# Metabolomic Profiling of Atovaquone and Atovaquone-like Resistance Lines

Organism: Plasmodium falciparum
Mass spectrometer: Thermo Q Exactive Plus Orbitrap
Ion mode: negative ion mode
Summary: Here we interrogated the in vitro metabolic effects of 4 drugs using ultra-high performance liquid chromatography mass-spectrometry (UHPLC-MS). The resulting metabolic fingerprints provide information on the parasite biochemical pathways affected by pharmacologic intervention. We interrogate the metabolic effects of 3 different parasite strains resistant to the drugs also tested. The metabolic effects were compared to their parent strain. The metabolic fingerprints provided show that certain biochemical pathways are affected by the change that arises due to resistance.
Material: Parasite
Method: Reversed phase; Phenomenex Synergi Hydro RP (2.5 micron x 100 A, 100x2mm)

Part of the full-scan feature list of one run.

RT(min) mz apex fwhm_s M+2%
21.30 299.259 1.2e5 9 -
21.30 502.415 5.7e4 9 -
21.32 391.276 2.0e5 11 30
21.32 467.349 1.1e5 9 -
21.32 330.265 5.9e4 7 -
21.35 397.307 1.4e5 15 -
21.35 307.195 7.2e4 6 -
21.36 337.286 1.5e5 6 -
21.36 373.263 1.4e5 5 27
21.36 339.200 1.4e5 8 -
21.36 417.334 6.8e4 8 24
21.36 357.313 6.3e4 12 -
21.37 489.278 4.4e4 6 -
21.40 421.308 1.2e5 7 -
21.40 765.684 6.4e4 6 -
21.40 345.276 4.4e4 10 -
21.41 554.490 1.1e5 16 -
21.42 773.681 1.2e5 8 -
21.42 531.422 9.1e4 7 -
21.42 547.430 8.5e4 8 -
21.42 783.695 8.3e4 8 -
21.42 586.516 4.4e4 8 -
21.43 855.789 3.1e5 5 15
21.43 523.378 1.7e5 8 23
21.44 919.817 1.1e5 7 17
21.44 897.836 1.0e5 7 19
21.44 654.543 4.5e4 8 -
21.45 390.248 5.3e4 7 -
21.46 346.241 8.2e4 7 -
21.46 774.685 5.8e4 9 -
21.47 531.455 2.2e5 10 10
21.47 485.432 2.1e5 12 -
21.47 530.459 6.3e4 9 -
21.48 575.461 2.7e5 10 6
21.48 596.574 2.2e5 9 7
21.48 574.465 1.4e5 10 -
21.48 271.228 1.3e5 6 -
21.48 373.271 1.3e5 6 -
21.48 801.713 1.2e5 11 16
21.48 286.239 1.1e5 10 -
21.48 338.270 1.1e5 7 -
21.48 381.232 9.2e4 5 -
21.48 284.267 7.7e4 21 -
21.48 266.212 5.8e4 7 -
21.48 551.440 5.6e4 12 -
21.48 393.295 4.6e4 16 -
21.48 511.448 4.4e4 7 -
21.51 354.265 2.3e5 9 -
21.51 863.755 9.2e4 6 -
21.51 841.775 8.6e4 10 16
21.52 455.422 2.0e5 6 -
21.52 403.318 6.6e4 46 -
21.52 496.382 4.9e4 6 -
21.52 379.297 4.6e4 7 -
21.54 428.313 1.2e5 8 -
21.54 474.396 1.2e5 7 -
21.54 827.759 7.4e4 5 18
21.54 849.740 6.4e4 5 -
21.55 495.378 1.8e5 8 -
21.55 272.223 1.6e5 7 -
21.55 509.363 7.0e4 7 -
21.56 472.412 6.2e4 10 -
21.57 413.303 2.2e5 8 -
21.57 473.385 1.5e5 36 -
21.57 304.228 5.2e4 8 -
21.58 425.258 5.2e4 6 -
21.61 359.292 7.2e4 15 -
21.64 385.344 1.6e5 8 -
21.64 387.324 7.2e4 8 -
21.64 335.271 5.5e4 22 -
21.65 382.297 2.9e5 6 -
21.65 395.364 2.8e5 8 -
21.65 415.354 1.5e5 14 -
21.65 541.332 7.3e4 6 -
21.65 453.370 7.0e4 10 -
21.65 485.396 6.6e4 7 -
21.65 445.357 6.0e4 6 31
21.65 343.297 4.4e4 8 -
21.68 447.336 1.7e5 9 -
21.68 339.302 1.4e5 8 -
21.68 443.386 1.0e5 8 -
21.68 556.470 8.0e4 10 -
21.68 431.341 6.4e4 9 -
21.69 411.323 1.4e5 7 -
21.69 393.294 7.8e4 15 -
21.69 373.308 5.7e4 8 -
21.71 332.271 4.8e4 12 -
21.72 433.357 7.6e4 8 26
21.72 449.333 4.6e4 9 -
21.79 391.275 1.2e5 4 -
21.79 839.758 6.6e4 6 29
21.79 321.210 4.6e4 5 -
21.79 825.779 4.6e4 10 -
21.80 783.695 1.3e5 5 13
21.80 547.430 1.1e5 6 13
21.80 531.422 1.1e5 6 -
21.80 546.434 5.6e4 6 -
21.80 586.516 5.0e4 7 -
21.80 537.394 4.9e4 6 -
21.80 654.543 4.4e4 9 -
21.80 596.464 4.4e4 8 -
21.81 773.681 2.2e5 8 15
21.81 523.378 2.0e5 6 23
21.81 327.254 6.5e4 20 -
21.81 803.672 5.7e4 7 -
21.81 591.397 5.1e4 8 -
21.81 676.525 4.4e4 6 -
21.87 455.422 1.2e5 8 -
21.87 407.364 5.8e4 11 -
21.87 414.287 4.7e4 7 -
21.94 441.370 2.3e5 8 3
21.94 429.370 7.8e4 16 -
21.94 456.389 6.7e4 12 -
21.94 459.381 6.3e4 16 -
21.95 417.326 9.3e4 8 -
21.95 381.349 9.2e4 8 -
21.95 527.463 6.2e4 9 25
21.98 326.270 8.1e4 7 -
21.98 483.381 7.6e4 9 -
22.00 318.244 2.6e5 7 -
22.00 430.329 8.4e4 8 -
22.01 452.386 1.3e5 7 -
22.02 387.324 1.9e5 14 -
22.03 431.341 4.9e4 12 -
22.03 552.475 4.6e4 10 -
22.04 395.364 1.8e5 8 -
22.04 340.250 1.7e5 7 -
22.04 332.271 7.3e4 13 -
22.04 454.354 4.9e4 7 -
22.07 469.438 1.6e5 7 -
22.08 569.510 1.0e5 18 -
22.08 441.406 6.3e4 16 -
22.08 900.781 5.7e4 16 -
22.10 341.281 5.8e4 9 -
22.13 568.506 2.6e5 18 -
22.13 433.357 1.3e5 8 29
22.13 332.271 7.2e4 5 -
22.14 443.386 1.6e5 9 -
22.14 473.396 6.9e4 9 -
22.16 559.477 9.3e4 7 -
22.16 487.412 9.0e4 14 -
22.17 528.475 2.1e5 8 5
22.17 411.359 1.7e5 9 -
22.17 289.219 8.1e4 6 -
22.17 309.205 6.9e4 6 -
22.17 871.671 5.9e4 5 18
22.17 413.302 5.5e4 11 -
22.17 447.336 4.5e4 9 -
22.19 357.313 2.1e5 11 -
22.19 805.558 1.2e5 6 14
22.19 462.334 6.8e4 6 -
22.19 555.286 6.6e4 6 -
22.23 469.401 1.5e5 8 -
22.23 313.079 1.3e5 11 16
22.23 438.359 1.1e5 9 -
22.23 512.480 7.9e4 8 -
22.26 469.365 6.2e4 10 -
22.28 328.286 5.6e4 7 -
22.37 526.459 1.9e5 8 -
22.37 471.417 8.1e4 7 -
22.42 314.270 8.7e4 6 -
